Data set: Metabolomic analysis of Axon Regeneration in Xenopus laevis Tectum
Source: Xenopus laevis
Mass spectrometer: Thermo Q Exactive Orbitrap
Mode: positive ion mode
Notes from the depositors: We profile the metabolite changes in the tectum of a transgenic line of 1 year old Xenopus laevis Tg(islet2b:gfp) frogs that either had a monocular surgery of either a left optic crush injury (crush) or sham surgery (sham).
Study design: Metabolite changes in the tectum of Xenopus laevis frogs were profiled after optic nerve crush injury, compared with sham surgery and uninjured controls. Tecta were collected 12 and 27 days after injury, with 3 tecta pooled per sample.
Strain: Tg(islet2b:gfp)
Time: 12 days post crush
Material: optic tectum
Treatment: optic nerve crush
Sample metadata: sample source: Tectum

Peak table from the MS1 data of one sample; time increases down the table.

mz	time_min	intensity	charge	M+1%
128.1433	14.72	2.3e5	-	-
495.0892	14.72	2.3e5	-	-
375.1612	14.72	2.3e5	-	-
109.0762	14.72	2.3e5	-	-
350.1660	14.72	2.3e5	-	-
108.0576	14.72	2.3e5	-	-
320.2940	14.72	2.2e5	-	-
270.3148	14.72	2.2e5	-	-
374.3407	14.72	2.2e5	-	-
126.1276	14.72	2.2e5	-	-
106.0653	14.72	2.2e5	-	-
326.3773	14.72	2.1e5	-	-
465.2602	14.72	2.1e5	-	-
169.1332	14.72	2.1e5	-	-
157.1697	14.72	2.0e5	-	-
425.2862	14.72	2.0e5	-	-
444.3310	14.72	2.0e5	-	-
121.0162	14.72	2.0e5	-	-
71.0735	14.72	2.0e5	-	-
479.0943	14.72	2.0e5	-	-
242.2472	14.72	1.9e5	-	-
631.2997	14.72	1.9e5	-	-
183.1489	14.72	1.9e5	-	-
195.1223	14.72	1.9e5	-	-
243.1828	14.72	1.9e5	-	-
172.1328	14.72	1.9e5	-	-
796.5397	14.72	1.8e5	-	-
130.1225	14.72	1.8e5	-	-
268.2627	14.72	1.8e5	-	-
271.1509	14.72	1.8e5	-	-
303.1408	14.72	1.7e5	-	-
342.1008	14.72	1.7e5	-	-
135.0147	14.72	1.7e5	-	-
380.2125	14.72	1.7e5	-	-
207.2063	14.72	1.7e5	-	-
156.0418	14.72	1.7e5	-	-
405.2601	14.72	1.7e5	-	-
403.1923	14.72	1.7e5	-	-
516.3880	14.72	1.6e5	-	-
143.1176	14.72	1.6e5	-	-
472.3620	14.72	1.6e5	-	-
106.0865	14.72	1.5e5	-	-
140.0679	14.72	1.5e5	-	-
173.0781	14.72	1.5e5	-	-
520.3313	14.72	1.5e5	-	-
158.9637	14.72	1.5e5	-	-
115.1230	14.72	1.5e5	-	-
75.0940	14.72	1.5e5	-	-
371.2396	14.72	1.5e5	-	-
90.0917	14.72	1.5e5	-	-
476.3058	14.72	1.4e5	-	-
341.2655	14.72	1.4e5	-	-
178.1222	14.72	1.4e5	-	-
158.1173	14.72	1.4e5	-	-
196.1441	14.72	1.3e5	-	-
165.1383	14.72	1.3e5	-	-
183.1619	14.72	1.2e5	-	-
344.2938	14.72	1.2e5	-	-
291.2156	14.72	1.2e5	-	-
184.1117	14.72	1.2e5	-	-
168.1127	14.72	1.1e5	-	-
373.2186	14.72	1.1e5	-	-
560.4143	14.72	1.0e5	-	-
98.0967	14.72	1.0e5	-	-
393.1510	14.72	9.7e4	-	-
90.9770	14.72	9.5e4	-	-
376.3562	14.72	9.0e4	-	-
278.2317	14.72	8.7e4	-	-
174.1848	14.72	8.3e4	-	-
86.0966	14.81	6.8e5	-	-
296.2939	14.84	9.5e5	1	23
277.1132	14.84	8.9e5	-	-
597.3382	14.84	8.8e5	1	37
144.9818	14.84	8.6e5	-	-
641.3645	14.84	8.5e5	1	39
139.1227	14.84	8.0e5	-	-
119.1179	14.84	8.0e5	-	-
261.1301	14.84	7.6e5	-	-
130.1588	14.84	7.3e5	-	-
94.0654	14.84	6.8e5	-	-
101.1076	14.84	6.7e5	-	-
553.3122	14.84	6.5e5	1	32
337.1454	14.84	6.5e5	-	-
685.3906	14.84	6.4e5	1	43
153.1383	14.84	6.4e5	-	-
205.1906	14.84	6.2e5	-	-
365.1562	14.84	6.2e5	-	-
114.1278	14.84	6.0e5	-	-
123.0791	14.84	6.0e5	-	-
81.0452	14.84	6.0e5	-	-
141.1383	14.84	5.9e5	-	-
346.3094	14.84	5.7e5	1	33
155.1441	14.84	5.7e5	-	-
532.3829	14.84	5.7e5	1	25
321.1301	14.84	5.7e5	1	23
331.2081	14.84	5.5e5	-	-
118.0862	14.84	5.5e5	-	-
312.2888	14.84	5.1e5	-	-
196.2055	14.84	5.1e5	-	-
620.4352	14.84	5.1e5	1	39
108.0809	14.84	5.1e5	-	-
389.1766	14.84	5.1e5	-	-
453.2084	14.84	5.0e5	1	18
576.4088	14.84	4.9e5	1	45
215.1249	14.84	4.8e5	-	-
342.3357	14.84	4.7e5	1	29
409.1823	14.84	4.7e5	-	-
493.3121	14.84	4.4e5	1	25
308.2422	14.84	4.3e5	-	-
146.9800	14.84	4.2e5	-	-
349.1822	14.84	4.2e5	-	-
279.0831	14.84	4.1e5	-	-
537.3383	14.84	4.0e5	-	-
391.1922	14.84	3.9e5	-	-
509.2862	14.84	3.9e5	-	-
193.1331	14.84	3.7e5	-	-
371.0912	14.84	3.7e5	-	-
318.2913	14.84	3.7e5	-	-
255.1559	14.84	3.6e5	-	-
112.0951	14.84	3.6e5	-	-
488.3568	14.84	3.6e5	-	-
226.9508	14.84	3.6e5	-	-
497.2346	14.84	3.5e5	-	-
300.2008	14.84	3.5e5	-	-
318.2782	14.84	3.5e5	-	-
664.4611	14.84	3.5e5	-	-
150.1274	14.84	3.4e5	-	-
122.0964	14.84	3.4e5	-	-
280.2990	14.84	3.3e5	-	-
270.2783	14.84	3.3e5	-	-
160.1328	14.84	3.3e5	-	-
344.2269	14.84	3.3e5	-	-
116.1434	14.84	3.2e5	-	-
84.0642	14.84	3.2e5	-	-
74.0718	14.84	3.2e5	-	-
330.3146	14.84	3.1e5	-	-
388.2529	14.84	3.1e5	-	-
708.4874	14.84	3.0e5	-	-
729.4168	14.84	3.0e5	1	53
240.1798	14.84	3.0e5	-	-
182.1899	14.84	3.0e5	-	-
348.3251	14.84	2.9e5	-	-
314.3043	14.84	2.9e5	-	-
277.1041	14.84	2.9e5	-	-
127.1228	14.84	2.8e5	-	-
393.2082	14.84	2.8e5	-	-
254.2834	14.84	2.7e5	-	-
336.2734	14.84	2.7e5	-	-
581.3644	14.84	2.7e5	-	-
773.4429	14.84	2.7e5	-	-
221.1854	14.84	2.6e5	-	-
432.2793	14.84	2.6e5	-	-
625.3905	14.84	2.6e5	1	40
106.0652	14.84	2.5e5	-	-
117.1022	14.84	2.5e5	-	-
188.1641	14.84	2.5e5	-	-
108.0576	14.84	2.5e5	-	-
387.0861	14.84	2.4e5	-	-
437.2346	14.84	2.4e5	-	-
449.2861	14.84	2.4e5	-	-
302.2834	14.84	2.4e5	-	-
136.1118	14.84	2.4e5	-	-
172.1692	14.84	2.3e5	-	-
90.0917	14.84	2.2e5	-	-
109.0761	14.84	2.2e5	-	-
155.1539	14.84	2.2e5	-	-
228.2681	14.84	2.2e5	-	-
251.1847	14.84	2.2e5	-	-
120.0807	14.84	2.2e5	-	-
141.1019	14.84	2.2e5	-	-
326.3771	14.84	2.2e5	-	-
174.1485	14.84	2.1e5	-	-
541.2607	14.84	2.1e5	-	-
169.1695	14.84	2.1e5	-	-
158.1536	14.84	2.1e5	-	-
752.5137	14.84	2.0e5	-	-
99.0920	14.84	2.0e5	-	-
320.2939	14.84	2.0e5	-	-
268.2110	14.84	2.0e5	-	-
129.1385	14.84	1.9e5	-	-
144.1380	14.84	1.9e5	-	-
172.1327	14.84	1.9e5	-	-
495.0890	14.84	1.9e5	1	32
202.1797	14.84	1.8e5	-	-
465.2601	14.84	1.8e5	-	-
374.3406	14.84	1.8e5	-	-
296.2423	14.84	1.8e5	-	-
193.1808	14.84	1.8e5	-	-
631.2990	14.84	1.7e5	-	-
140.0679	14.84	1.7e5	-	-
106.0864	14.84	1.7e5	-	-
212.1487	14.84	1.7e5	-	-
222.1694	14.84	1.7e5	-	-
375.1610	14.84	1.7e5	-	-
328.3200	14.84	1.6e5	-	-
250.2006	14.84	1.6e5	-	-
403.1924	14.84	1.5e5	-	-
587.2730	14.84	1.5e5	-	-
289.1403	14.84	1.5e5	-	-
294.2783	14.84	1.4e5	-	-
